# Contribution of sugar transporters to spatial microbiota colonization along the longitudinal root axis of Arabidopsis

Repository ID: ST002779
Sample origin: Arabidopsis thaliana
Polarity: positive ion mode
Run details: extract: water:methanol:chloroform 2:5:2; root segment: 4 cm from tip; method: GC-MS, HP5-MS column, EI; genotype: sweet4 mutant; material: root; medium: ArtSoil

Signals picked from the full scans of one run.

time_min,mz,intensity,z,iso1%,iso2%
17.12,154.0,9.4e3,-,-,-
17.12,488.3,7.6e3,1,40,27
17.12,426.2,7.0e3,1,42,25
17.12,188.1,6.4e3,-,-,-
17.12,114.0,6.4e3,-,-,-
17.12,346.2,5.6e3,-,-,-
17.12,253.1,5.3e3,-,-,-
17.12,232.1,5.0e3,-,-,-
17.12,531.3,4.8e3,1,44,29
17.12,102.0,4.7e3,-,-,-
17.12,298.1,4.6e3,-,-,-
17.12,172.0,4.5e3,-,-,-
17.12,258.1,4.4e3,-,-,-
17.12,140.0,4.1e3,-,-,-
17.12,93.0,4.0e3,-,-,-
17.12,80.0,3.7e3,-,-,-
17.12,219.0,3.7e3,-,-,-
17.12,174.0,3.4e3,-,-,-
17.12,170.0,3.2e3,-,-,-
17.12,226.0,2.9e3,-,-,-
17.12,302.1,2.5e3,-,-,-
17.12,173.0,2.4e3,-,-,-
17.12,284.0,2.3e3,-,-,-
17.12,220.0,2.0e3,-,-,-
17.12,401.1,2.0e3,1,38,-
17.12,311.1,1.9e3,-,-,-
17.12,206.0,1.7e3,-,-,-
17.12,179.0,4.9e3,-,-,-
17.12,167.0,3.6e3,-,-,-
17.12,144.1,3.3e3,-,-,-
17.12,252.1,3.2e3,-,-,-
17.16,337.0,2.2e3,-,-,-
17.18,232.1,2.5e3,-,-,-
17.19,306.1,2.5e3,-,-,-
17.19,305.1,4.3e3,-,-,-
17.19,221.1,3.5e3,-,-,-
17.19,395.2,3.3e3,-,-,-
17.19,277.1,2.7e3,-,-,-
17.19,334.1,1.6e4,-,-,-
17.19,172.0,9.1e3,-,-,-
17.19,335.1,8.3e3,1,32,-
17.19,394.2,6.9e3,-,-,-
17.19,189.0,5.5e3,-,-,-
17.19,393.2,4.4e3,-,-,-
17.19,364.2,4.1e3,-,-,-
17.19,235.1,3.7e3,-,-,-
17.19,173.1,3.7e3,-,-,-
17.19,365.1,3.3e3,1,37,-
17.19,262.1,2.3e3,-,-,-
17.19,177.0,1.8e3,-,-,-
17.19,202.0,1.7e3,-,-,-
17.23,226.1,2.1e3,-,-,-
17.26,254.0,1.8e3,-,-,-
17.26,253.0,5.5e3,-,-,-
17.29,341.0,1.1e4,-,-,-
17.29,295.1,9.9e3,1,31,21
17.29,267.0,6.2e3,1,30,21
17.29,325.0,3.4e3,-,-,-
17.29,205.0,3.1e3,-,-,-
17.29,265.0,3.1e3,-,-,-
17.29,343.0,2.8e3,-,-,-
17.29,460.9,2.0e3,1,42,-
17.29,279.0,1.8e3,-,-,-
17.29,535.0,1.8e3,1,42,-
17.29,401.0,5.6e3,1,37,30
17.29,415.0,4.9e3,1,38,-
17.29,342.0,4.3e3,-,-,-
17.29,326.9,4.0e3,1,34,27
17.29,503.1,3.5e3,1,51,-
17.29,369.1,2.8e3,-,-,-
17.29,399.0,2.1e3,1,42,-
17.29,475.0,1.8e3,1,39,28
17.29,489.1,1.8e3,-,-,-
17.29,417.0,1.7e3,1,31,-
17.29,145.0,2.4e3,-,-,-
17.30,172.0,2.2e3,-,-,-
17.30,157.0,1.7e3,-,-,-
17.31,144.1,5.6e3,-,-,-
17.31,174.1,4.4e3,-,-,-
17.31,156.0,3.8e3,-,-,-
17.31,116.0,3.8e3,-,-,-
17.31,160.0,2.5e3,-,-,-
17.31,170.1,1.9e3,-,-,-
17.32,284.2,5.3e3,1,32,-
17.32,70.0,2.7e3,-,-,-
17.32,152.0,2.4e3,-,-,-
17.33,123.0,1.7e3,-,-,-
17.37,361.2,9.8e3,1,35,18
17.37,169.0,3.1e3,-,-,-
17.37,271.1,2.2e3,-,-,-
17.37,189.0,2.0e3,-,-,-
17.37,217.1,9.0e3,-,-,-
17.37,331.1,2.7e3,-,-,-
17.37,243.1,2.4e3,-,-,-
17.38,205.0,2.2e3,-,-,-
17.38,368.1,2.7e3,-,-,-
17.38,116.0,3.8e3,-,-,-
17.39,117.0,8.9e3,-,-,-
17.39,161.0,2.3e3,-,-,-
17.57,98.0,3.4e3,-,-,-
